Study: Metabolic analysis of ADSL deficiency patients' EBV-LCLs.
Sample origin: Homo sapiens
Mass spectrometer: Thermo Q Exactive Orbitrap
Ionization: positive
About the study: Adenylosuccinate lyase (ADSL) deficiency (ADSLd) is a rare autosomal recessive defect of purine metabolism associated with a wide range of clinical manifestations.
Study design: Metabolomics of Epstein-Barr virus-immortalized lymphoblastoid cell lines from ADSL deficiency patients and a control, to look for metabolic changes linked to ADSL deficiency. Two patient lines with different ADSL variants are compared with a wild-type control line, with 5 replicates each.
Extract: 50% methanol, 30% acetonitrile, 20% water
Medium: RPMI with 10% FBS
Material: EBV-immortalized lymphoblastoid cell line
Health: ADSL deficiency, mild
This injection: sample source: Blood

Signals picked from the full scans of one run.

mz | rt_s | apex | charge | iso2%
408.368 | 1276 | 3.4e5 | 1 | -
288.253 | 1276 | 2.8e5 | - | -
197.117 | 1276 | 2.7e5 | - | -
237.196 | 1276 | 1.6e5 | - | -
336.311 | 1276 | 1.5e5 | - | -
173.081 | 1276 | 1.4e5 | - | -
85.051 | 1276 | 1.3e5 | - | -
235.169 | 1276 | 1.2e5 | - | -
237.148 | 1276 | 1.2e5 | - | -
265.143 | 1276 | 9.6e4 | - | -
238.180 | 1276 | 9.3e4 | - | -
191.164 | 1276 | 9.0e4 | - | -
330.218 | 1276 | 8.6e4 | - | -
223.169 | 1276 | 8.5e4 | - | -
269.175 | 1276 | 8.4e4 | - | -
266.175 | 1276 | 8.2e4 | - | -
326.196 | 1276 | 8.0e4 | - | -
240.170 | 1276 | 7.8e4 | - | -
151.087 | 1276 | 7.3e4 | - | -
152.128 | 1276 | 7.2e4 | - | -
139.050 | 1277 | 1.2e5 | - | -
223.133 | 1277 | 1.2e5 | - | -
282.170 | 1277 | 1.0e5 | - | -
268.191 | 1277 | 9.8e4 | - | -
237.185 | 1277 | 9.2e4 | - | -
156.113 | 1277 | 8.4e4 | - | -
256.154 | 1277 | 7.9e4 | - | -
350.326 | 1278 | 3.4e5 | 1 | -
164.930 | 1278 | 1.7e5 | - | -
224.164 | 1278 | 1.1e5 | - | -
141.091 | 1278 | 8.8e4 | - | -
240.159 | 1278 | 8.2e4 | - | -
247.227 | 1278 | 8.0e4 | - | -
127.075 | 1278 | 7.9e4 | - | -
309.169 | 1278 | 7.7e4 | - | -
211.108 | 1278 | 7.6e4 | - | -
210.113 | 1278 | 7.4e4 | - | -
366.227 | 1278 | 7.1e4 | - | -
181.122 | 1279 | 1.7e5 | - | -
130.967 | 1279 | 1.1e5 | - | -
226.107 | 1279 | 7.1e4 | - | -
230.248 | 1281 | 1.0e5 | - | -
289.274 | 1281 | 8.7e4 | - | -
96.044 | 1281 | 8.1e4 | - | -
192.138 | 1281 | 7.8e4 | - | -
212.165 | 1281 | 7.4e4 | - | -
201.112 | 1281 | 7.2e4 | - | -
364.342 | 1282 | 2.3e5 | - | -
301.141 | 1282 | 1.2e5 | - | -
316.285 | 1282 | 9.9e4 | - | -
290.186 | 1282 | 9.7e4 | - | -
209.165 | 1282 | 8.0e4 | - | -
261.242 | 1282 | 7.4e4 | - | -
208.170 | 1283 | 2.0e5 | - | -
99.067 | 1283 | 1.1e5 | - | -
238.144 | 1283 | 9.5e4 | - | -
310.201 | 1283 | 8.6e4 | - | -
254.175 | 1285 | 9.2e4 | - | -
227.175 | 1285 | 7.2e4 | - | -
149.023 | 1286 | 6.0e5 | - | -
200.201 | 1286 | 1.6e5 | - | -
107.070 | 1286 | 1.5e5 | - | -
306.300 | 1286 | 1.3e5 | - | -
139.050 | 1286 | 1.3e5 | - | -
205.086 | 1286 | 1.2e5 | - | -
250.119 | 1286 | 8.7e4 | - | -
150.091 | 1286 | 7.7e4 | - | -
153.102 | 1286 | 7.3e4 | - | -
98.984 | 1290 | 5.1e5 | - | -
172.170 | 1290 | 8.7e4 | - | -
242.139 | 1290 | 7.5e4 | - | -
118.065 | 1293 | 8.0e4 | - | -
247.180 | 1293 | 7.5e4 | - | -
240.171 | 1295 | 7.6e4 | - | -
220.170 | 1296 | 1.8e5 | - | -
392.288 | 1296 | 7.8e4 | - | -
98.984 | 1297 | 4.4e5 | - | -
282.279 | 1297 | 7.3e4 | - | -
175.108 | 1299 | 7.9e4 | - | -
250.988 | 1301 | 2.2e5 | - | -
414.850 | 1301 | 7.1e4 | - | -
139.123 | 1305 | 9.4e4 | - | -
189.997 | 1305 | 9.2e4 | - | -
181.170 | 1306 | 1.8e5 | - | -
167.154 | 1306 | 7.5e4 | - | -
288.290 | 1311 | 1.2e5 | - | -
231.134 | 1311 | 7.4e4 | - | -
129.127 | 1313 | 7.2e4 | - | -
680.480 | 1316 | 9.5e4 | - | -
152.036 | 1316 | 8.2e4 | - | -
139.050 | 1319 | 1.5e5 | - | -
90.055 | 1320 | 7.1e4 | - | -
154.044 | 1324 | 7.3e4 | - | -
151.032 | 1327 | 8.9e5 | - | -
230.175 | 1329 | 7.5e4 | - | -
166.064 | 1334 | 7.2e4 | - | -
247.129 | 1339 | 8.9e4 | - | -
214.107 | 1339 | 7.2e4 | - | -
98.984 | 1340 | 3.9e5 | - | -
139.050 | 1344 | 1.4e5 | - | -
212.087 | 1344 | 1.4e5 | - | -
98.984 | 1348 | 3.5e5 | - | -
329.012 | 1363 | 1.2e5 | - | -
139.050 | 1371 | 1.2e5 | - | -
98.984 | 1372 | 4.1e5 | - | -
242.284 | 1376 | 7.2e4 | - | -
139.050 | 1380 | 1.0e5 | - | -
98.984 | 1383 | 3.1e5 | - | -
537.166 | 1383 | 8.2e4 | - | -
315.301 | 1385 | 9.2e4 | - | -
329.280 | 1385 | 7.5e4 | - | -
167.082 | 1392 | 1.3e5 | - | -
214.253 | 1392 | 1.1e5 | - | -
98.984 | 1393 | 3.6e5 | - | -
139.050 | 1397 | 1.3e5 | - | -
292.908 | 1399 | 8.7e4 | - | -
98.984 | 1400 | 3.2e5 | - | -
365.207 | 1403 | 7.4e4 | - | -
98.984 | 1411 | 3.2e5 | - | -
332.331 | 1416 | 1.2e5 | - | -
226.107 | 1416 | 7.5e4 | - | -
305.303 | 1427 | 4.7e5 | - | -
212.936 | 1431 | 7.2e4 | - | -
98.984 | 1432 | 3.6e5 | - | -
139.050 | 1442 | 1.1e5 | - | -
223.133 | 1450 | 7.3e4 | - | -
306.181 | 1456 | 7.1e4 | - | -
290.884 | 1472 | 7.9e4 | - | -
139.050 | 1475 | 1.4e5 | - | -
98.984 | 1478 | 3.4e5 | - | -
